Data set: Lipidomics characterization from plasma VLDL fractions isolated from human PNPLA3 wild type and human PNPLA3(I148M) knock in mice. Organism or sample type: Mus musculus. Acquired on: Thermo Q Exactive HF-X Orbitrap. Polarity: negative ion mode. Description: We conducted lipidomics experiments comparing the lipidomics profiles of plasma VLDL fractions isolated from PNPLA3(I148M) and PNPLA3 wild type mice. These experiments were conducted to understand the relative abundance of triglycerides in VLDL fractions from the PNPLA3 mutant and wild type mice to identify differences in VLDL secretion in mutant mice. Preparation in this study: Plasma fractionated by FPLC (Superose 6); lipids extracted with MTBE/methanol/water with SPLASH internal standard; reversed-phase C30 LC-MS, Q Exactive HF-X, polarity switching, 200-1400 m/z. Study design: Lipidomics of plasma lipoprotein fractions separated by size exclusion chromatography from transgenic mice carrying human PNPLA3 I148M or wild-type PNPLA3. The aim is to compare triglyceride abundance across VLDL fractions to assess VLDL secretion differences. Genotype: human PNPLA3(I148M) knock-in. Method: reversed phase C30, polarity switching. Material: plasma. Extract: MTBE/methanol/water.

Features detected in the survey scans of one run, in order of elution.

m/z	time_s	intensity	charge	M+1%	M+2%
325.0344	1349	8.4e4	-	-	-
435.8943	1349	6.8e4	-	-	-
798.6073	1350	1.3e5	-	-	-
249.2191	1350	9.6e4	-	-	-
274.9768	1350	7.2e4	-	-	-
891.8743	1351	1.2e5	-	-	-
572.8880	1351	9.5e4	-	-	-
710.6509	1351	9.3e4	-	-	-
485.1620	1351	9.1e4	-	-	-
390.8708	1351	7.2e4	-	-	-
584.8418	1351	6.3e4	-	-	-
248.9380	1352	1.5e5	-	-	-
244.1067	1352	9.0e4	-	-	-
315.1035	1352	8.7e4	-	-	-
247.0941	1353	1.1e5	-	-	-
229.9375	1353	1.1e5	-	-	-
588.8349	1353	9.3e4	-	-	-
542.4860	1354	1.4e5	-	-	-
525.4709	1354	1.1e5	-	-	-
486.9521	1354	9.9e4	-	-	-
468.4509	1354	8.9e4	-	-	-
249.1202	1354	8.6e4	-	-	-
570.5173	1355	1.0e5	-	-	-
556.8715	1355	9.2e4	-	-	-
213.0991	1355	7.0e4	-	-	-
756.9458	1355	6.7e4	-	-	-
262.9894	1355	9.0e4	-	-	-
466.9445	1355	8.5e4	-	-	-
227.0282	1356	1.2e5	-	-	-
595.5682	1356	1.1e5	-	-	-
317.9656	1356	9.8e4	-	-	-
472.9109	1356	7.6e4	-	-	-
236.9299	1357	1.1e5	-	-	-
557.5035	1357	7.4e4	-	-	-
248.7306	1358	1.8e5	-	-	-
807.7809	1358	1.5e5	-	-	-
780.7522	1358	1.2e5	-	-	-
249.2132	1358	1.1e5	-	-	-
269.1401	1358	1.0e5	-	-	-
529.4715	1358	1.0e5	-	-	-
225.8970	1358	8.2e4	-	-	-
540.8582	1359	1.7e5	-	-	-
681.6411	1359	1.1e5	-	-	-
237.0876	1359	8.3e4	-	-	-
262.1238	1359	7.7e4	-	-	-
835.8131	1360	1.5e5	-	-	-
594.9644	1360	9.5e4	-	-	-
763.6053	1360	7.2e4	-	-	-
568.8916	1361	8.0e4	-	-	-
586.8384	1362	1.0e5	-	-	-
325.1846	1363	1.6e5	-	-	-
454.4356	1363	1.3e5	-	-	-
458.8951	1363	1.1e5	-	-	-
492.8562	1363	8.1e4	-	-	-
421.9425	1363	1.9e5	-	-	-
511.4740	1363	1.6e5	-	-	-
294.1795	1363	1.5e5	-	-	-
236.1055	1363	1.5e5	-	-	-
383.3536	1363	1.4e5	-	-	-
680.6659	1363	1.4e5	-	-	-
315.1429	1363	1.3e5	-	-	-
608.6082	1363	1.2e5	-	-	-
244.1067	1363	1.1e5	-	-	-
641.5990	1363	1.1e5	-	-	-
286.1162	1363	9.8e4	-	-	-
565.5574	1364	1.8e5	-	-	-
367.9070	1364	1.8e5	-	-	-
371.9017	1364	1.7e5	-	-	-
539.5055	1364	1.7e5	-	-	-
707.6935	1364	1.7e5	-	-	-
331.1129	1364	1.6e5	-	-	-
567.5368	1364	1.6e5	-	-	-
376.9041	1364	1.3e5	-	-	-
444.8918	1364	1.3e5	-	-	-
763.7563	1364	1.2e5	-	-	-
286.0270	1364	1.2e5	-	-	-
294.0978	1364	1.2e5	-	-	-
386.1301	1364	1.1e5	-	-	-
342.0536	1364	9.8e4	-	-	-
710.6508	1364	9.8e4	-	-	-
362.8761	1364	9.4e4	-	-	-
507.8770	1364	9.2e4	-	-	-
208.0725	1364	8.1e4	-	-	-
743.5960	1365	1.9e5	-	-	-
607.6050	1365	1.8e5	-	-	-
296.8906	1365	1.8e5	-	-	-
402.9850	1365	1.7e5	-	-	-
401.9260	1365	1.7e5	-	-	-
678.6859	1365	1.6e5	-	-	-
735.7245	1365	1.6e5	-	-	-
343.9259	1365	1.6e5	-	-	-
762.6031	1365	1.6e5	-	-	-
218.0780	1365	1.6e5	-	-	-
396.8917	1365	1.5e5	-	-	-
428.1017	1365	1.5e5	-	-	-
327.0929	1365	1.4e5	-	-	-
691.6985	1365	1.4e5	-	-	-
400.1091	1365	1.4e5	-	-	-
273.1206	1365	1.4e5	-	-	-
393.1305	1365	1.3e5	-	-	-
489.9302	1365	1.2e5	-	-	-
264.0950	1365	1.2e5	-	-	-
294.9527	1365	1.2e5	-	-	-
446.9065	1365	1.2e5	-	-	-
692.7022	1365	1.1e5	-	-	-
791.7884	1365	1.1e5	-	-	-
719.5865	1365	9.3e4	-	-	-
551.5416	1366	1.9e5	-	-	-
656.8864	1366	1.8e5	-	-	-
253.0890	1366	1.7e5	-	-	-
311.1693	1366	1.7e5	-	-	-
321.9441	1366	1.6e5	-	-	-
579.5731	1366	1.6e5	-	-	-
314.1089	1366	1.6e5	-	-	-
514.8940	1366	1.4e5	-	-	-
267.0104	1366	1.4e5	-	-	-
277.0713	1366	1.4e5	-	-	-
241.0946	1366	1.3e5	-	-	-
213.0990	1366	1.3e5	-	-	-
1011.8739	1366	1.3e5	-	-	-
246.1211	1366	1.3e5	-	-	-
258.1214	1366	1.2e5	-	-	-
470.9726	1366	1.2e5	-	-	-
341.1084	1366	1.1e5	-	-	-
364.8781	1366	1.0e5	-	-	-
557.9186	1366	9.8e4	-	-	-
462.3231	1366	8.9e4	-	-	-
345.1036	1366	8.9e4	-	-	-
361.1485	1366	8.5e4	-	-	-
246.9775	1366	8.5e4	-	-	-
623.5998	1367	1.8e5	-	-	-
278.1109	1367	1.7e5	-	-	-
595.5685	1367	1.6e5	-	-	-
651.6314	1367	1.6e5	-	-	-
705.7144	1367	1.6e5	-	-	-
400.9098	1367	1.4e5	-	-	-
469.9136	1367	1.4e5	-	-	-
702.5884	1367	1.3e5	-	-	-
329.1584	1367	1.3e5	-	-	-
414.9849	1367	1.3e5	-	-	-
362.9414	1367	1.3e5	-	-	-
208.0493	1367	1.2e5	-	-	-
304.1266	1367	1.2e5	-	-	-
538.9608	1367	1.2e5	-	-	-
257.1256	1367	1.1e5	-	-	-
402.8857	1367	9.6e4	-	-	-
399.1503	1367	8.7e4	-	-	-
325.0346	1367	8.6e4	-	-	-
553.5027	1367	7.6e4	-	-	-
213.0554	1367	7.5e4	-	-	-
412.3881	1367	6.9e4	-	-	-
677.6828	1368	1.8e5	-	-	-
414.1248	1368	1.7e5	-	-	-
535.9353	1368	1.6e5	-	-	-
525.4709	1368	1.3e5	-	-	-
482.4664	1368	1.2e5	-	-	-
719.7292	1368	1.2e5	-	-	-
219.0982	1368	9.0e4	-	-	-
317.9656	1368	7.6e4	-	-	-
230.0976	1369	1.8e5	-	-	-
521.9145	1369	1.7e5	-	-	-
455.4113	1369	1.7e5	-	-	-
377.1347	1369	9.8e4	-	-	-
1029.8750	1369	8.3e4	-	-	-
250.9807	1370	1.0e5	-	-	-
780.7523	1370	9.5e4	-	-	-
524.5133	1370	8.8e4	-	-	-
752.7212	1370	1.3e5	-	-	-
854.9614	1370	1.0e5	-	-	-
221.1545	1370	8.0e4	-	-	-
471.4046	1371	1.8e5	-	-	-
460.8917	1371	1.0e5	-	-	-
544.9676	1371	9.3e4	-	-	-
508.8943	1371	9.0e4	-	-	-
301.5277	1371	7.5e4	-	-	-
224.9710	1372	1.7e5	-	-	-
570.8905	1372	7.1e4	-	-	-
514.9215	1373	1.1e5	-	-	-
371.1690	1373	9.6e4	-	-	-
484.4466	1374	6.6e4	-	-	-
891.8749	1376	9.8e4	-	-	-
641.5978	1376	8.0e4	-	-	-
504.8779	1376	7.9e4	-	-	-
466.9443	1377	1.2e5	-	-	-
793.6309	1377	9.4e4	-	-	-
331.1129	1377	9.0e4	-	-	-
446.9065	1377	8.3e4	-	-	-
300.9763	1378	8.7e4	-	-	-
485.1622	1378	7.0e4	-	-	-
570.5172	1378	1.2e5	-	-	-
681.6403	1378	1.1e5	-	-	-
578.8696	1378	9.5e4	-	-	-
506.8729	1378	7.9e4	-	-	-
852.9642	1379	1.4e5	-	-	-
557.5025	1379	1.1e5	-	-	-
598.5489	1379	8.8e4	-	-	-
836.8153	1380	9.7e4	-	-	-
315.1034	1381	8.3e4	-	-	-
201.1131	1381	6.9e4	-	-	-
224.9740	1382	1.8e5	-	-	-
362.8759	1382	1.2e5	-	-	-
653.6091	1382	1.1e5	-	-	-
508.8939	1382	1.1e5	-	-	-
606.8493	1382	9.1e4	-	-	-
200.9191	1382	8.6e4	-	-	-
257.9395	1383	1.0e5	-	-	-
229.9374	1383	1.0e5	-	-	-
588.8356	1383	9.3e4	-	-	-
892.8779	1383	8.7e4	-	-	-
248.7304	1384	1.6e5	-	-	-
470.9137	1384	5.8e4	-	-	-
294.1794	1385	1.2e5	-	-	-
593.5886	1385	1.1e5	-	-	-
525.4710	1385	8.6e4	-	-	-
623.5993	1385	8.0e4	-	-	-
466.9447	1386	8.9e4	-	-	-
231.0483	1386	8.7e4	-	-	-
262.0751	1386	7.9e4	-	-	-
705.7149	1386	1.1e5	-	-	-
236.9299	1387	1.1e5	-	-	-
331.1126	1387	8.7e4	-	-	-
757.6478	1387	7.1e4	-	-	-
793.6298	1388	8.6e4	-	-	-
486.9522	1388	7.0e4	-	-	-
594.9636	1389	1.1e5	-	-	-
542.8550	1389	9.1e4	-	-	-
243.1172	1390	1.0e5	-	-	-
315.1426	1390	8.4e4	-	-	-
344.0909	1390	7.9e4	-	-	-
358.0867	1391	1.1e5	-	-	-
250.9807	1391	1.0e5	-	-	-
494.9708	1391	9.2e4	-	-	-
514.9216	1391	7.9e4	-	-	-
719.5874	1391	7.5e4	-	-	-
506.8722	1392	1.0e5	-	-	-
626.5798	1392	8.0e4	-	-	-
385.1342	1392	7.9e4	-	-	-
399.1504	1392	6.6e4	-	-	-
691.6979	1393	1.1e5	-	-	-
472.9106	1393	8.5e4	-	-	-
919.9063	1393	8.8e4	-	-	-
262.9897	1394	1.1e5	-	-	-
333.9383	1394	9.3e4	-	-	-
490.8588	1394	8.6e4	-	-	-
247.7942	1394	7.7e4	-	-	-
384.0828	1394	6.7e4	-	-	-
221.1542	1395	1.1e5	-	-	-
237.0875	1395	7.6e4	-	-	-
361.1483	1395	7.5e4	-	-	-
780.7522	1396	1.1e5	-	-	-
681.6401	1396	9.9e4	-	-	-
202.9180	1396	7.8e4	-	-	-
552.5447	1396	6.4e4	-	-	-
891.8745	1397	1.4e5	-	-	-
399.9601	1397	1.1e5	-	-	-
371.1689	1397	9.0e4	-	-	-
229.9159	1397	8.1e4	-	-	-
586.9037	1397	7.2e4	-	-	-
586.8379	1398	1.3e5	-	-	-
262.0751	1398	1.2e5	-	-	-
466.9445	1398	1.1e5	-	-	-
400.1087	1398	8.0e4	-	-	-
248.7308	1399	1.3e5	-	-	-
454.4355	1399	1.2e5	-	-	-
539.5053	1399	1.2e5	-	-	-
230.0415	1399	1.0e5	-	-	-
250.1606	1399	9.9e4	-	-	-
401.9254	1399	8.1e4	-	-	-
204.9700	1399	7.0e4	-	-	-
231.0485	1399	6.8e4	-	-	-
246.9775	1399	5.6e4	-	-	-
249.0101	1400	1.7e5	-	-	-
544.9672	1400	1.3e5	-	-	-
402.9849	1400	9.7e4	-	-	-
247.7946	1400	8.2e4	-	-	-
235.9193	1400	5.8e4	-	-	-
435.8949	1400	8.4e4	-	-	-
201.1130	1400	6.5e4	-	-	-
331.1128	1402	1.1e5	-	-	-
836.8148	1402	9.0e4	-	-	-
313.0465	1403	1.1e5	-	-	-
303.1317	1403	8.7e4	-	-	-
737.5806	1403	8.3e4	-	-	-
269.1401	1404	1.2e5	-	-	-
556.8712	1405	1.1e5	-	-	-
492.8561	1405	1.0e5	-	-	-
317.9655	1405	1.0e5	-	-	-
286.1158	1405	8.3e4	-	-	-
200.9190	1405	8.2e4	-	-	-
677.6820	1406	1.1e5	-	-	-
557.5026	1406	1.0e5	-	-	-
705.7143	1406	8.3e4	-	-	-
525.4709	1406	7.3e4	-	-	-
864.8462	1407	8.1e4	-	-	-
293.1029	1407	8.0e4	-	-	-
919.9076	1407	9.6e4	-	-	-
375.1642	1407	7.3e4	-	-	-
458.8947	1408	1.2e5	-	-	-
710.6500	1408	8.4e4	-	-	-
486.9524	1408	8.0e4	-	-	-
467.9481	1409	1.2e5	-	-	-
595.5679	1409	7.5e4	-	-	-
208.0493	1409	6.4e4	-	-	-
442.8946	1410	1.5e5	-	-	-
402.9850	1410	9.4e4	-	-	-
300.9762	1410	7.5e4	-	-	-
358.0869	1411	9.2e4	-	-	-
714.6245	1411	7.9e4	-	-	-
439.8889	1412	1.2e5	-	-	-
514.9218	1412	1.1e5	-	-	-
756.9452	1412	9.9e4	-	-	-
315.1035	1412	7.9e4	-	-	-
510.8819	1413	1.3e5	-	-	-
257.9395	1413	1.2e5	-	-	-
691.6985	1413	9.4e4	-	-	-
229.9158	1413	6.9e4	-	-	-
257.1254	1414	1.3e5	-	-	-
212.9105	1414	1.8e5	-	-	-
793.6295	1414	1.2e5	-	-	-
250.9645	1414	1.2e5	-	-	-
344.0909	1414	1.2e5	-	-	-
225.8970	1414	1.0e5	-	-	-
262.1238	1414	9.8e4	-	-	-
572.8881	1414	9.4e4	-	-	-
719.5870	1414	7.9e4	-	-	-
308.9161	1414	7.9e4	-	-	-
840.9455	1415	1.0e5	-	-	-
390.8707	1415	9.5e4	-	-	-
548.8829	1415	8.4e4	-	-	-
266.9106	1415	6.9e4	-	-	-
248.7307	1416	1.2e5	-	-	-
314.1090	1416	1.1e5	-	-	-
201.1130	1416	9.2e4	-	-	-
454.4360	1416	8.9e4	-	-	-
264.9344	1417	8.1e4	-	-	-
440.4193	1417	7.3e4	-	-	-
457.1668	1418	1.2e5	-	-	-
529.4721	1418	1.2e5	-	-	-
277.1442	1418	1.0e5	-	-	-
808.7846	1418	9.9e4	-	-	-
315.1034	1418	9.5e4	-	-	-
333.9385	1418	9.0e4	-	-	-
221.1544	1418	8.8e4	-	-	-
458.8944	1418	8.7e4	-	-	-
212.9876	1418	8.0e4	-	-	-
586.9032	1418	7.2e4	-	-	-
736.5861	1419	1.1e5	-	-	-
780.7526	1419	1.1e5	-	-	-
598.5487	1419	9.3e4	-	-	-
494.8529	1419	9.1e4	-	-	-
202.9178	1419	8.9e4	-	-	-
492.8561	1419	8.1e4	-	-	-
361.1486	1419	7.7e4	-	-	-
204.9700	1419	7.0e4	-	-	-
690.9555	1420	1.7e5	-	-	-
864.8457	1420	1.3e5	-	-	-
891.8749	1420	1.3e5	-	-	-
276.1035	1420	1.0e5	-	-	-
557.5023	1420	1.0e5	-	-	-
482.4666	1420	1.0e5	-	-	-
522.9111	1420	9.2e4	-	-	-
303.1317	1420	8.5e4	-	-	-
317.9656	1421	1.3e5	-	-	-
426.9511	1421	1.2e5	-	-	-
383.3535	1421	9.4e4	-	-	-
213.0991	1421	8.7e4	-	-	-
494.9712	1421	8.4e4	-	-	-
237.0877	1421	8.3e4	-	-	-
446.9062	1421	5.9e4	-	-	-
567.5369	1421	1.1e5	-	-	-
304.1267	1421	1.1e5	-	-	-
588.8354	1421	1.0e5	-	-	-
496.4824	1421	1.0e5	-	-	-
485.1618	1421	8.8e4	-	-	-
279.1211	1421	7.7e4	-	-	-
300.9761	1421	6.7e4	-	-	-
677.6816	1422	1.0e5	-	-	-
358.0867	1422	1.0e5	-	-	-
593.5886	1422	1.0e5	-	-	-
421.9423	1422	7.7e4	-	-	-
334.9975	1423	7.3e4	-	-	-
514.4546	1424	1.4e5	-	-	-
262.1238	1424	1.1e5	-	-	-
399.9601	1425	1.4e5	-	-	-
653.6090	1425	1.1e5	-	-	-
294.9534	1425	1.0e5	-	-	-
456.8981	1425	8.6e4	-	-	-
484.4464	1425	6.4e4	-	-	-
486.9524	1426	9.1e4	-	-	-
508.8938	1427	1.3e5	-	-	-
529.4723	1427	1.1e5	-	-	-
301.5252	1427	8.4e4	-	-	-
510.8820	1428	1.2e5	-	-	-
572.8878	1428	1.1e5	-	-	-
249.1497	1428	1.0e5	-	-	-
663.6677	1428	7.6e4	-	-	-
236.9299	1428	1.5e5	-	-	-
267.0105	1428	1.0e5	-	-	-
595.5684	1428	9.9e4	-	-	-
439.8892	1428	9.0e4	-	-	-
